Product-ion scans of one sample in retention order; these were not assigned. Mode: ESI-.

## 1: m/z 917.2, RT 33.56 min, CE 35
+++ (>30%):
741.1; 742.1
++ (5-30%):
723.1; 755.2
+ (<5%):
724.1

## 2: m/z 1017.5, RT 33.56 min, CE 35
+++ (>30%):
971.3

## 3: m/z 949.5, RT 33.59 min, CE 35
+++ (>30%):
751.3; 787.2; 788.3
++ (5-30%):
607.3; 752.3; 769.3; 913.2; 931.3; 932.3
+ (<5%):
914.4

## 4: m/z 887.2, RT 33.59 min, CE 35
+++ (>30%):
741.1; 742.1
++ (5-30%):
723.0
+ (<5%):
724.1

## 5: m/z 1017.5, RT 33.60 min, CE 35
+++ (>30%):
971.3

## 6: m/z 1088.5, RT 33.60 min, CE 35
+++ (>30%):
1042.2
++ (5-30%):
1040.2; 1041.3
+ (<5%):
1050.4; 1051.3

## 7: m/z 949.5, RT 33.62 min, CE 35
+++ (>30%):
787.3; 788.3
++ (5-30%):
607.3; 625.3; 751.3; 752.4; 769.4; 913.3; 931.4; 932.3

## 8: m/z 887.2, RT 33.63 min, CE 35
+++ (>30%):
741.1; 742.1
++ (5-30%):
723.1
+ (<5%):
724.2

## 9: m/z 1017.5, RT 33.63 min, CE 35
+++ (>30%):
971.3

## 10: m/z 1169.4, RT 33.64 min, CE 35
+++ (>30%):
949.3; 1006.8; 1121.2; 1122.0; 1123.1
++ (5-30%):
946.0; 1005.2; 1006.0; 1007.9; 1049.6

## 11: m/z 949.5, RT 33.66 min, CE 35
+++ (>30%):
751.3; 787.3; 788.4
++ (5-30%):
607.3; 752.3; 769.3; 770.5; 913.3; 931.3; 932.4

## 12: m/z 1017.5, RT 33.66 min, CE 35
+++ (>30%):
971.3

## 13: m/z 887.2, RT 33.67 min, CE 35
+++ (>30%):
741.1; 742.1
++ (5-30%):
723.0
+ (<5%):
724.2

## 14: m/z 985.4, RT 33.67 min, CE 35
+++ (>30%):
949.4
++ (5-30%):
971.2
+ (<5%):
887.0; 938.7; 951.5; 961.3; 965.7; 966.5; 972.3; 973.4

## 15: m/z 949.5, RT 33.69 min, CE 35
+++ (>30%):
787.3; 788.3
++ (5-30%):
607.3; 751.4; 752.4; 769.3; 913.2; 931.4; 932.3
+ (<5%):
625.3

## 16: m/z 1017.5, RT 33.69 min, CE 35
+++ (>30%):
971.3

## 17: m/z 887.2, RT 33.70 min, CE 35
+++ (>30%):
741.1; 742.1
++ (5-30%):
723.1
+ (<5%):
724.1

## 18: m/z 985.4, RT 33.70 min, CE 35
+++ (>30%):
949.3
++ (5-30%):
972.4
+ (<5%):
887.1; 938.5; 950.3; 951.0; 961.1; 965.2; 966.2

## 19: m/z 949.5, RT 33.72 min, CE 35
+++ (>30%):
787.3; 788.3
++ (5-30%):
607.2; 625.3; 751.3; 752.4; 769.3; 913.3; 931.3; 932.3

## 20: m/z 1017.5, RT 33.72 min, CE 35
+++ (>30%):
971.2

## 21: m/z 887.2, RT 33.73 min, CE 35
+++ (>30%):
741.1; 742.1
++ (5-30%):
723.1
+ (<5%):
724.1

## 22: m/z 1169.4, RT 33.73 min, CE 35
+++ (>30%):
949.3; 1007.0; 1121.1; 1122.5; 1123.2; 1134.0
++ (5-30%):
971.1; 1006.0; 1050.5; 1064.3

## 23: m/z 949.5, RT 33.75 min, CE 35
+++ (>30%):
787.4; 788.4
++ (5-30%):
607.2; 751.3; 752.4; 769.2; 913.3; 931.3; 932.4
+ (<5%):
770.4

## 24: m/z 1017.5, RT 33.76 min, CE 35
+++ (>30%):
971.3

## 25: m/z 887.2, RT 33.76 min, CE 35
+++ (>30%):
741.1; 742.2
++ (5-30%):
723.1
+ (<5%):
724.1

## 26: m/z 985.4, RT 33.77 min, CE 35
+++ (>30%):
949.3
++ (5-30%):
939.4
+ (<5%):
737.1; 938.3; 950.6; 961.6; 972.2

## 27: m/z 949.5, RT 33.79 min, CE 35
+++ (>30%):
787.3; 788.3
++ (5-30%):
607.4; 751.3; 752.4; 769.3; 913.2; 931.4; 932.4
+ (<5%):
770.4

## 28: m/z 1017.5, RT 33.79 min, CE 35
+++ (>30%):
971.3

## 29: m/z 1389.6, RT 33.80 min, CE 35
+++ (>30%):
1047.1; 1065.4
++ (5-30%):
1048.3; 1255.4; 1342.2; 1343.4
+ (<5%):
915.4; 1066.5; 1257.1; 1367.4

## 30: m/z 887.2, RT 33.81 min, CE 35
+++ (>30%):
741.1; 742.2
++ (5-30%):
723.1
+ (<5%):
724.1

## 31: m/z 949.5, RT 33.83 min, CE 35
+++ (>30%):
751.3; 787.4; 788.4
++ (5-30%):
607.2; 752.4; 769.4; 770.4; 913.2; 931.3; 932.3

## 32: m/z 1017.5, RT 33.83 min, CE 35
+++ (>30%):
971.3

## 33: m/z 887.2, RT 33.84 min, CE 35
+++ (>30%):
741.1; 742.1
++ (5-30%):
723.0
+ (<5%):
724.2; 755.3

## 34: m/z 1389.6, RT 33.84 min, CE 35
+++ (>30%):
1047.4; 1065.4
++ (5-30%):
885.4; 1048.4; 1066.2; 1255.4
+ (<5%):
1227.3; 1228.3; 1342.6; 1362.6

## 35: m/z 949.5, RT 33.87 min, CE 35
+++ (>30%):
787.3; 788.3
++ (5-30%):
607.3; 751.3; 752.4; 769.2; 913.3; 931.3; 932.3
+ (<5%):
625.4

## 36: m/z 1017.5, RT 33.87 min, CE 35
+++ (>30%):
971.2
++ (5-30%):
969.2

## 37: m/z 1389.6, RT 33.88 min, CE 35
+++ (>30%):
1047.2; 1065.4
++ (5-30%):
1048.1; 1064.7; 1343.1; 1364.8; 1369.3; 1370.3
+ (<5%):
885.4; 1342.1

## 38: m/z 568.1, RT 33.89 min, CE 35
+++ (>30%):
347.9
++ (5-30%):
206.9; 304.1; 500.5; 521.7; 523.1
+ (<5%):
219.0; 484.0; 498.9; 547.9

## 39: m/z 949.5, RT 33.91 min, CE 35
+++ (>30%):
787.3; 788.3
++ (5-30%):
607.4; 751.3; 752.4; 769.4; 913.3; 931.4; 932.3
+ (<5%):
741.1

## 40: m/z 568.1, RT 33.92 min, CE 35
+++ (>30%):
347.8
++ (5-30%):
207.1; 218.9; 304.0; 500.9; 521.1; 522.0; 523.3
+ (<5%):
511.0; 549.5

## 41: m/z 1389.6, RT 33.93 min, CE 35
+++ (>30%):
1047.4; 1065.4
++ (5-30%):
885.4; 1048.4; 1164.4; 1227.1; 1256.5; 1354.9; 1359.5; 1369.4

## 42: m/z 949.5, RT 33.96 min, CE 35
+++ (>30%):
787.3; 788.4
++ (5-30%):
607.4; 741.1; 751.3; 752.4; 769.3; 913.3; 931.3; 932.3

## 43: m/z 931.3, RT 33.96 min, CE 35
+++ (>30%):
707.1; 708.1; 725.1
++ (5-30%):
721.1; 726.1; 739.1; 740.2
+ (<5%):
751.2

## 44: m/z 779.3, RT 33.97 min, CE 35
+++ (>30%):
630.2; 656.2; 735.2; 761.2; 762.2
++ (5-30%):
433.1; 612.2; 631.3; 657.2; 736.3

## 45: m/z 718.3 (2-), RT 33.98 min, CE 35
+++ (>30%):
672.4; 695.3
++ (5-30%):
671.2; 693.1; 694.2; 1343.4; 1344.4; 1345.4; 1346.4
+ (<5%):
1342.5

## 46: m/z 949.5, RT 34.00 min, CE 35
+++ (>30%):
787.4; 788.3
++ (5-30%):
741.2; 751.3; 752.4; 769.3; 901.3; 913.3; 931.3; 932.3

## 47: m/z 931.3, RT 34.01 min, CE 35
+++ (>30%):
707.1; 708.2; 725.1
++ (5-30%):
721.2; 726.2; 739.1; 740.2
+ (<5%):
751.0

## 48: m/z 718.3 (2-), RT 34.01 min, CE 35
+++ (>30%):
672.0; 695.3
++ (5-30%):
672.7; 693.4; 694.2; 1343.3; 1344.4; 1345.3; 1346.5
+ (<5%):
670.5

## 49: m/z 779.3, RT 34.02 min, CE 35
+++ (>30%):
630.2; 656.1; 735.2; 761.2; 762.3
++ (5-30%):
433.2; 477.1; 612.2; 631.2; 657.2

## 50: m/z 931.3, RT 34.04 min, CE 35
+++ (>30%):
707.0; 725.1
++ (5-30%):
708.0; 721.1; 726.1; 739.0; 740.1
+ (<5%):
722.1; 751.1

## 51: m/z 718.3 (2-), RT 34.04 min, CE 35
+++ (>30%):
672.4; 695.2
++ (5-30%):
671.4; 693.3; 694.2; 1341.4; 1342.6; 1343.5; 1344.6; 1345.4

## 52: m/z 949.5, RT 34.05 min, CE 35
+++ (>30%):
741.2; 787.3; 788.3
++ (5-30%):
605.4; 742.1; 751.2; 752.2; 769.3; 931.3; 932.3

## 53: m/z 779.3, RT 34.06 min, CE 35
+++ (>30%):
630.2; 656.1; 735.2; 761.2; 762.2
++ (5-30%):
433.2; 465.2; 631.3; 657.2; 736.3

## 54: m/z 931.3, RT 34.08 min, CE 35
+++ (>30%):
707.0; 725.1
++ (5-30%):
708.1; 721.0; 726.2; 739.1; 740.2
+ (<5%):
722.2; 751.0

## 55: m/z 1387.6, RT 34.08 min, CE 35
+++ (>30%):
1346.5; 1347.5; 1348.4; 1367.4
++ (5-30%):
1223.3; 1341.0; 1349.4; 1365.1; 1366.5; 1368.4

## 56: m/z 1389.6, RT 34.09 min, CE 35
+++ (>30%):
1047.4; 1065.4; 1226.3; 1227.3; 1256.8; 1348.5; 1367.2; 1368.4; 1369.5; 1370.3

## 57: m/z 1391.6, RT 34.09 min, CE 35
+++ (>30%):
1047.4; 1065.4; 1259.4; 1368.4; 1369.3; 1370.5
++ (5-30%):
1066.1; 1226.8; 1227.5; 1342.9

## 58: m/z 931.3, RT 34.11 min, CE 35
+++ (>30%):
707.0; 708.1; 725.1
++ (5-30%):
721.1; 726.1; 739.1; 740.1
+ (<5%):
722.1; 751.2

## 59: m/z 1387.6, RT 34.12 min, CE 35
+++ (>30%):
1346.4; 1347.4; 1348.4; 1365.4; 1366.4; 1367.3; 1368.4
++ (5-30%):
1223.5; 1224.7; 1349.6

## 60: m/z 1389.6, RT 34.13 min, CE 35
+++ (>30%):
1225.4; 1227.1; 1341.5; 1348.4; 1366.7; 1367.5; 1368.4; 1369.3
++ (5-30%):
1256.3; 1257.5

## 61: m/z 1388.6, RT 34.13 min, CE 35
+++ (>30%):
931.4; 1225.4; 1255.3; 1347.4; 1349.5; 1365.5; 1366.4; 1367.4; 1368.5; 1369.5

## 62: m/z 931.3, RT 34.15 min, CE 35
+++ (>30%):
707.1; 725.1
++ (5-30%):
708.2; 721.1; 726.1; 739.1; 740.2
+ (<5%):
722.1; 751.0

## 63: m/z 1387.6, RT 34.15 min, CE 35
+++ (>30%):
1346.3; 1347.4; 1348.4; 1365.3; 1367.3
++ (5-30%):
1223.4; 1225.3; 1226.4; 1340.3; 1366.3

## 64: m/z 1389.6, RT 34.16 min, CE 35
+++ (>30%):
1224.6; 1225.5; 1255.3; 1348.6; 1366.2; 1367.4; 1368.5; 1369.5
++ (5-30%):
931.2; 1341.4

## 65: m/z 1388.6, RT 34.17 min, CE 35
+++ (>30%):
1347.4; 1349.6; 1365.4; 1366.3; 1367.4; 1368.4
++ (5-30%):
1225.5; 1256.4; 1348.4; 1369.5

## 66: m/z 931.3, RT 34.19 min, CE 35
+++ (>30%):
707.1; 725.0
++ (5-30%):
708.2; 721.1; 726.2; 739.1; 740.2
+ (<5%):
751.2

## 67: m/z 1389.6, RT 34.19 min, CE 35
+++ (>30%):
1065.4; 1225.5; 1226.4; 1227.5; 1255.2; 1348.5; 1366.6; 1367.4; 1368.6; 1369.5

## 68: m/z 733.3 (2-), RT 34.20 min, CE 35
+++ (>30%):
687.1; 710.1
++ (5-30%):
687.7; 709.3; 1375.4
+ (<5%):
1373.4; 1374.7

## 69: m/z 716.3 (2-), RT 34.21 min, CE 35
+++ (>30%):
670.1; 693.3; 1341.5; 1342.5
++ (5-30%):
670.9; 1343.5
+ (<5%):
649.3; 661.0; 672.0; 691.0

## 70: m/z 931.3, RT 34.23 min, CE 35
+++ (>30%):
707.1; 725.1
++ (5-30%):
708.1; 721.1; 726.2; 739.0; 740.2
+ (<5%):
722.3; 751.1

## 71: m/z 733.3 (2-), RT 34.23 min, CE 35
+++ (>30%):
687.1; 710.1
++ (5-30%):
687.8; 1375.5

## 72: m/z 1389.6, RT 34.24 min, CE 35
+++ (>30%):
1225.4; 1228.3; 1348.5; 1349.5; 1350.3; 1367.3; 1368.5; 1369.4; 1370.5
++ (5-30%):
931.3

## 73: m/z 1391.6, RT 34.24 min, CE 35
+++ (>30%):
1227.5; 1228.6; 1368.6; 1369.6; 1370.5; 1371.4
++ (5-30%):
1047.3; 1230.6; 1260.5; 1343.0

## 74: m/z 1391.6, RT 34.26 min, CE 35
+++ (>30%):
1227.3; 1368.5; 1369.5; 1370.6
++ (5-30%):
1226.5; 1228.3; 1229.5; 1258.4; 1259.4; 1344.5

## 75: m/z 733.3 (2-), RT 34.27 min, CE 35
+++ (>30%):
687.2; 710.1
++ (5-30%):
1375.5
+ (<5%):
687.9; 1376.4

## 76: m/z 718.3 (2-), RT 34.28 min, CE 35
+++ (>30%):
672.1; 694.3; 695.2; 1345.4
++ (5-30%):
671.1; 672.8; 1342.8; 1343.4; 1344.5; 1346.5

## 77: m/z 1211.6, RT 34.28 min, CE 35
+++ (>30%):
1049.4; 1050.3
++ (5-30%):
887.4; 917.3; 1047.4; 1048.6; 1079.3
+ (<5%):
888.4; 918.3; 1080.4

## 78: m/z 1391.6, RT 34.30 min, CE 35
+++ (>30%):
1227.3; 1368.4; 1369.5; 1370.6
++ (5-30%):
1047.4; 1226.5; 1258.4; 1343.3; 1371.5; 1373.1

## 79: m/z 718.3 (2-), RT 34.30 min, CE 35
+++ (>30%):
672.3; 694.2; 695.2; 1345.5
++ (5-30%):
671.4; 1343.5; 1344.6; 1346.4
+ (<5%):
693.2; 1342.7

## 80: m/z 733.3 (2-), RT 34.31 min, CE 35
+++ (>30%):
687.3; 710.1
++ (5-30%):
1375.4

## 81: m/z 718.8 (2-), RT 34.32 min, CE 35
+++ (>30%):
694.3; 695.3; 1345.4
++ (5-30%):
671.2; 672.1; 672.8; 696.2; 1343.4; 1344.4; 1346.4

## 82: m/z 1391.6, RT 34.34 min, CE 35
+++ (>30%):
1226.3; 1229.3; 1256.1; 1257.2; 1368.3; 1369.3; 1370.4
++ (5-30%):
1227.4; 1228.4; 1358.9

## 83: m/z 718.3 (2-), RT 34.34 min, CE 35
+++ (>30%):
694.0; 695.0; 1343.4; 1345.4
++ (5-30%):
671.3; 672.3; 695.7; 1344.5; 1346.4
+ (<5%):
673.1

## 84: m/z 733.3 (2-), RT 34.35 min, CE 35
+++ (>30%):
687.3; 710.2
++ (5-30%):
1375.4

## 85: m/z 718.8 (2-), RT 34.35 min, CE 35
+++ (>30%):
694.3; 695.3; 1345.4
++ (5-30%):
671.4; 672.4; 696.2; 1343.4; 1344.5; 1346.4; 1347.4

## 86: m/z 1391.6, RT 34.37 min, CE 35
+++ (>30%):
1047.3; 1048.4; 1228.3; 1258.4; 1343.3; 1368.4; 1369.5; 1370.4; 1371.4
++ (5-30%):
1227.4

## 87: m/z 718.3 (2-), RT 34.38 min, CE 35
+++ (>30%):
671.3; 694.3; 695.2; 1343.4; 1344.4; 1345.4
++ (5-30%):
672.2; 672.8; 693.6; 1346.4

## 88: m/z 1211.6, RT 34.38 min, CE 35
+++ (>30%):
1049.3; 1050.3
++ (5-30%):
887.3; 888.3; 917.3
+ (<5%):
918.4; 1047.3; 1079.4; 1080.4

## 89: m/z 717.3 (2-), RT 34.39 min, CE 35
+++ (>30%):
671.3; 694.2; 1343.4
++ (5-30%):
695.2; 1344.4
+ (<5%):
649.9; 693.1; 1211.5; 1342.8; 1345.6

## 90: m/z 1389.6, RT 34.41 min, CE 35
+++ (>30%):
1227.5; 1257.1; 1348.3; 1367.3; 1368.5; 1369.5
++ (5-30%):
1096.5; 1255.5; 1341.0; 1350.3

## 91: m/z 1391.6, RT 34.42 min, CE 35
+++ (>30%):
1227.5; 1228.5; 1257.3; 1258.4; 1343.4; 1368.5; 1369.5
++ (5-30%):
1047.6; 1344.5; 1371.3

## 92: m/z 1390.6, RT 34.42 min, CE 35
+++ (>30%):
1225.3; 1226.5; 1227.4; 1228.4; 1257.3; 1258.7; 1363.2; 1367.6; 1368.4; 1370.6

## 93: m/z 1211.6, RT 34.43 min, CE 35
+++ (>30%):
1049.4; 1050.4
++ (5-30%):
887.3; 917.3
+ (<5%):
888.4; 918.4; 1079.3; 1080.3

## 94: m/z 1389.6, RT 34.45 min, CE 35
+++ (>30%):
1257.0; 1258.0; 1348.4; 1367.3; 1368.5; 1369.3; 1370.6
++ (5-30%):
931.4; 1095.3; 1225.4

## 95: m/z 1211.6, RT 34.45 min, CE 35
+++ (>30%):
1049.3; 1050.3
++ (5-30%):
887.3; 888.4; 917.3
+ (<5%):
918.4; 1079.3; 1080.4

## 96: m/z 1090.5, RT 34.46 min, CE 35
+++ (>30%):
1044.3

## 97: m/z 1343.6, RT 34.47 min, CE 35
+++ (>30%):
1181.4; 1182.4; 1211.4; 1212.4
++ (5-30%):
887.2; 1049.3; 1050.3; 1210.8
+ (<5%):
888.3

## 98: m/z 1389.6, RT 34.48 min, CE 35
+++ (>30%):
1225.4; 1226.5; 1255.3; 1256.5; 1257.5; 1258.5; 1367.2; 1368.3; 1369.4; 1370.4

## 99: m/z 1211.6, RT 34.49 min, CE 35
+++ (>30%):
1049.3; 1050.3
++ (5-30%):
887.2; 888.4; 917.3
+ (<5%):
918.4; 1079.3; 1080.5

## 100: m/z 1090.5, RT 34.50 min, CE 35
+++ (>30%):
1044.4

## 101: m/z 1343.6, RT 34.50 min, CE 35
+++ (>30%):
1181.4; 1182.4; 1211.4; 1212.4
++ (5-30%):
887.3; 1049.4; 1050.4
+ (<5%):
888.4; 1180.4; 1209.5

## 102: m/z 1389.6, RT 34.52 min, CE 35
+++ (>30%):
1225.3; 1226.5; 1227.4; 1257.6; 1348.5; 1349.6; 1367.3; 1368.5; 1369.5
++ (5-30%):
1370.5

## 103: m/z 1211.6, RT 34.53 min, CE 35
+++ (>30%):
1049.4; 1050.3
++ (5-30%):
887.3; 888.4; 917.3
+ (<5%):
918.4; 1079.3; 1080.4

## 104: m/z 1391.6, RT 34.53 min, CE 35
+++ (>30%):
1047.4; 1095.4; 1227.4; 1257.4; 1343.0; 1368.4; 1369.8; 1370.7; 1371.7
++ (5-30%):
1226.5

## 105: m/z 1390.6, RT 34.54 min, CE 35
+++ (>30%):
1225.5; 1226.4; 1227.4; 1257.4; 1258.4; 1343.3; 1367.3; 1369.4; 1370.5
++ (5-30%):
1256.3

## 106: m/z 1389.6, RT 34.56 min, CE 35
+++ (>30%):
1225.4; 1348.4; 1350.3; 1367.4; 1369.5
++ (5-30%):
1226.5; 1227.4; 1349.3; 1368.7; 1370.5

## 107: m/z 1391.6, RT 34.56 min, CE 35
+++ (>30%):
1226.2; 1227.1; 1257.5; 1350.5; 1368.5; 1369.4; 1370.6; 1371.5
++ (5-30%):
1228.3; 1258.5

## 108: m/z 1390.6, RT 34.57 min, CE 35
+++ (>30%):
1227.1; 1349.5; 1367.4; 1368.4; 1369.5; 1370.4
++ (5-30%):
1225.2; 1227.9; 1256.4; 1257.3

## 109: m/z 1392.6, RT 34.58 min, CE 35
+++ (>30%):
1227.4; 1228.4; 1229.3; 1257.5; 1369.4; 1370.4; 1371.5; 1372.5
++ (5-30%):
933.4; 1343.2

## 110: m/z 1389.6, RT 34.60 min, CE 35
+++ (>30%):
1348.4; 1349.5; 1350.5; 1367.4; 1368.3; 1369.4
++ (5-30%):
1225.4; 1227.6; 1255.4; 1370.4

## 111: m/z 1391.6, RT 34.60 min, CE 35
+++ (>30%):
1368.4; 1369.4; 1370.6; 1371.6
++ (5-30%):
933.2; 1226.7; 1256.4; 1257.3; 1259.3; 1350.6

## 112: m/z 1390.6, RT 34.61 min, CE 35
+++ (>30%):
1367.5; 1368.4; 1369.5
++ (5-30%):
1225.5; 1227.6; 1255.4; 1258.7; 1349.3; 1370.5; 1371.5

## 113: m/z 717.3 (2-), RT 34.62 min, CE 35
+++ (>30%):
671.2; 694.1; 1343.3
++ (5-30%):
1344.5
+ (<5%):
662.3; 670.6; 1342.6

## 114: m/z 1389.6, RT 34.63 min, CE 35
+++ (>30%):
1225.5; 1348.4; 1349.5; 1350.4; 1367.4; 1368.4; 1369.4; 1370.5
++ (5-30%):
1226.3; 1227.5

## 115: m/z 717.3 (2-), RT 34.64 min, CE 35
+++ (>30%):
671.3; 694.1; 1343.4; 1344.4
+ (<5%):
662.4

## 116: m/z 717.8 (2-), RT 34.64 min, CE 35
+++ (>30%):
671.4; 694.0; 694.7; 1343.4; 1344.4
++ (5-30%):
662.5; 672.3; 1345.4
+ (<5%):
693.0

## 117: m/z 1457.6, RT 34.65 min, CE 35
+++ (>30%):
1343.4
++ (5-30%):
1211.5; 1212.5; 1213.5; 1214.4; 1233.2; 1234.4; 1235.4; 1344.5; 1365.5

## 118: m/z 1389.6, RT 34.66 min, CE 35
+++ (>30%):
1225.3; 1348.4; 1367.4; 1368.3; 1369.5; 1370.6
++ (5-30%):
1226.2; 1227.3; 1349.4; 1350.5

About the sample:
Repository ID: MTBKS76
